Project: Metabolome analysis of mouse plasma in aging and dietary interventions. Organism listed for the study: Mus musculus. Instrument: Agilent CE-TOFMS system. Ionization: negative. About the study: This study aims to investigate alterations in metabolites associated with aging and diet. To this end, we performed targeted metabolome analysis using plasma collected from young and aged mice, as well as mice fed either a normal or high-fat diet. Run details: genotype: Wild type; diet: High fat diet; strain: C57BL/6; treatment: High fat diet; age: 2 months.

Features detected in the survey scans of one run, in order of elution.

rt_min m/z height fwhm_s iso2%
8.92 118.015 1.8e3 5 -
8.92 61.422 1.8e3 5 -
8.93 105.958 7.2e3 3 -
8.93 60.184 6.7e3 6 -
8.94 61.281 2.3e3 3 -
8.94 61.870 1.5e3 5 -
8.95 121.887 1.4e3 8 -
8.96 60.148 7.2e3 8 -
8.96 60.455 4.2e3 3 -
8.96 60.835 2.7e3 6 -
8.96 666.025 1.6e3 73 -
8.97 61.618 1.7e3 8 -
8.97 121.701 1.5e3 6 -
8.98 92.470 2.0e3 6 -
9.00 60.627 3.5e3 5 -
9.00 92.314 3.1e3 3 -
9.00 120.907 2.4e3 5 -
9.01 60.564 3.9e3 7 -
9.01 61.536 1.8e3 6 -
9.01 77.022 1.7e3 13 -
9.02 121.393 1.9e3 3 -
9.03 134.043 2.6e3 49 -
9.03 118.704 1.7e3 7 -
9.04 121.355 2.1e3 14 -
9.05 75.983 1.8e3 5 -
9.05 121.855 1.4e3 8 -
9.06 120.173 7.2e3 5 -
9.06 120.843 2.7e3 5 -
9.06 118.615 1.9e3 10 -
9.07 58.918 4.1e3 7 -
9.07 61.669 1.7e3 11 -
9.09 294.982 1.6e3 31 -
9.10 62.031 2.4e3 5 -
9.10 92.587 1.6e3 6 -
9.13 120.971 2.5e3 4 -
9.13 118.312 2.2e3 7 -
9.13 123.991 2.0e3 17 -
9.13 144.996 1.8e3 27 -
9.14 60.690 3.5e3 7 -
9.15 124.040 2.5e3 11 -
9.15 121.304 2.2e3 9 -
9.15 61.395 1.9e3 5 -
9.15 118.933 1.7e3 9 -
9.15 121.701 1.6e3 5 -
9.15 89.025 1.4e3 12 -
9.16 92.162 5.6e3 11 -
9.16 58.954 4.6e3 7 -
9.16 92.269 3.7e3 7 -
9.16 61.126 2.8e3 7 -
9.16 121.554 1.7e3 5 -
9.19 61.409 1.8e3 6 -
9.20 92.369 2.7e3 5 -
9.21 92.419 2.4e3 6 -
9.22 121.278 2.2e3 5 -
9.22 123.993 1.9e3 5 -
9.22 118.927 1.8e3 7 -
9.23 58.937 4.7e3 6 -
9.23 118.888 1.6e3 3 -
9.25 119.746 9.8e3 10 -
9.25 60.328 5.2e3 3 -
9.25 118.185 2.0e3 5 -
9.25 61.778 1.6e3 6 -
9.25 61.902 1.4e3 4 -
9.26 118.653 1.8e3 5 -
9.26 121.611 1.6e3 5 -
9.27 58.865 4.3e3 6 -
9.27 92.291 3.2e3 9 -
9.27 72.994 1.5e3 65 -
9.29 92.257 3.7e3 7 -
9.29 150.048 1.8e3 158 -
9.29 61.879 1.5e3 6 -
9.30 61.217 2.4e3 6 -
9.30 61.678 1.7e3 7 -
9.31 92.132 1.0e4 29 -
9.32 58.909 4.2e3 7 -
9.32 92.537 1.9e3 3 -
9.33 61.705 1.6e3 6 -
9.34 122.037 2.8e3 6 -
9.34 124.036 2.3e3 15 -
9.35 60.166 6.9e3 16 -
9.35 92.492 2.1e3 5 -
9.36 58.856 4.3e3 5 -
9.36 61.090 3.1e3 6 -
9.37 58.642 3.9e3 7 -
9.37 60.953 2.7e3 5 -
9.37 61.231 2.3e3 3 -
9.37 194.984 2.0e3 6 -
9.39 118.539 1.9e3 6 -
9.39 118.641 1.6e3 7 -
9.40 120.817 2.7e3 7 -
9.40 121.605 1.6e3 5 -
9.41 123.989 2.0e3 11 -
9.42 106.021 1.8e3 5 -
9.42 62.094 1.4e3 4 -
9.43 58.802 4.1e3 3 -
9.44 121.701 1.5e3 5 -
9.45 120.485 4.0e3 8 -
9.45 120.766 2.9e3 9 -
9.51 60.148 7.4e3 9 -
9.51 119.968 6.6e3 7 -
9.51 58.691 4.0e3 6 -
9.51 58.516 2.3e3 5 -
9.51 106.025 2.0e3 23 -
9.52 121.407 1.8e3 6 -
9.52 61.518 1.8e3 8 -
9.52 89.024 1.5e3 11 -
9.53 92.133 1.0e4 15 -
9.54 119.644 1.2e4 3 -
9.54 61.126 2.7e3 4 -
9.54 118.426 2.0e3 8 -
9.56 60.121 8.8e3 4 -
9.56 123.993 2.0e3 19 -
9.56 92.582 1.6e3 5 -
9.56 121.720 1.5e3 5 -
9.58 124.036 2.3e3 16 -
9.58 77.023 2.1e3 11 -
9.60 60.514 3.9e3 5 -
9.60 121.143 2.6e3 4 -
9.60 121.457 1.9e3 7 -
9.61 134.047 2.2e3 7 -
9.62 60.184 6.8e3 17 -
9.62 121.214 2.2e3 7 -
9.63 58.909 4.2e3 9 -
9.63 60.654 3.5e3 8 -
9.63 121.335 2.0e3 6 -
9.64 120.670 3.4e3 4 -
9.64 61.090 2.8e3 5 -
9.64 194.988 2.0e3 13 -
9.65 60.112 9.2e3 5 -
9.65 58.820 4.3e3 12 -
9.65 62.066 1.5e3 8 -
9.66 92.190 4.4e3 7 -
9.66 118.844 1.7e3 8 -
9.68 120.843 2.7e3 4 -
9.68 106.021 1.6e3 7 -
9.69 59.922 8.0e3 5 -
9.69 120.485 4.0e3 4 -
9.69 77.999 3.8e3 7 -
9.70 60.292 5.5e3 7 -
9.70 61.354 2.0e3 9 -
9.70 118.337 1.9e3 4 -
9.70 121.470 1.8e3 6 -
9.71 144.996 1.9e3 39 -
9.72 92.363 2.6e3 6 -
9.72 60.890 2.6e3 4 -
9.74 60.148 7.0e3 5 -
9.74 118.401 1.8e3 6 -
9.74 92.593 1.7e3 7 -
9.75 60.482 4.2e3 8 -
9.76 60.428 4.6e3 7 -
9.76 61.094 3.0e3 5 -
9.78 118.939 1.7e3 7 -
9.79 60.116 8.8e3 10 -
9.79 103.005 7.6e3 3 -
9.80 106.025 1.9e3 6 -
9.81 194.989 1.9e3 12 -
9.82 92.133 1.0e4 4 -
9.82 61.144 2.6e3 5 -
9.83 61.445 1.8e3 7 -
9.84 118.666 1.8e3 6 -
9.85 121.830 1.4e3 6 -
9.86 61.938 1.4e3 5 -
9.88 123.993 1.7e3 9 -
9.90 61.336 1.9e3 5 -
9.90 118.698 1.7e3 5 -
9.91 61.090 3.1e3 17 -
9.91 92.448 2.2e3 4 -
9.91 94.991 2.0e3 20 -
9.91 61.481 1.8e3 9 -
9.91 61.655 1.7e3 7 -
9.92 61.874 1.4e3 3 -
9.93 118.325 2.0e3 10 -
9.93 89.024 1.6e3 21 -
9.94 60.491 4.1e3 3 -
9.94 118.933 1.8e3 14 -
9.95 58.785 4.2e3 7 -
9.95 194.984 2.2e3 9 -
9.96 191.019 1.2e4 3 -
9.96 59.779 1.1e4 5 -
9.96 60.256 5.7e3 6 -
9.96 150.048 1.7e3 28 -
9.98 91.004 5.1e3 168 -
9.98 60.727 3.1e3 3 -
9.98 120.984 2.5e3 5 -
9.98 61.582 1.7e3 5 -
9.99 60.885 2.6e3 5 -
10.00 106.021 2.0e3 12 -
10.00 121.304 2.0e3 8 -
10.00 118.653 1.8e3 10 -
10.01 60.202 6.3e3 9 -
10.01 61.190 2.3e3 5 -
10.01 144.996 1.8e3 31 -
10.03 58.562 3.2e3 4 -
10.03 92.683 1.4e3 7 -
10.05 120.173 7.5e3 5 -
10.05 120.754 2.9e3 8 -
10.05 121.265 2.1e3 3 -
10.05 92.526 1.7e3 4 -
10.05 194.989 1.7e3 6 -
10.05 92.610 1.6e3 5 -
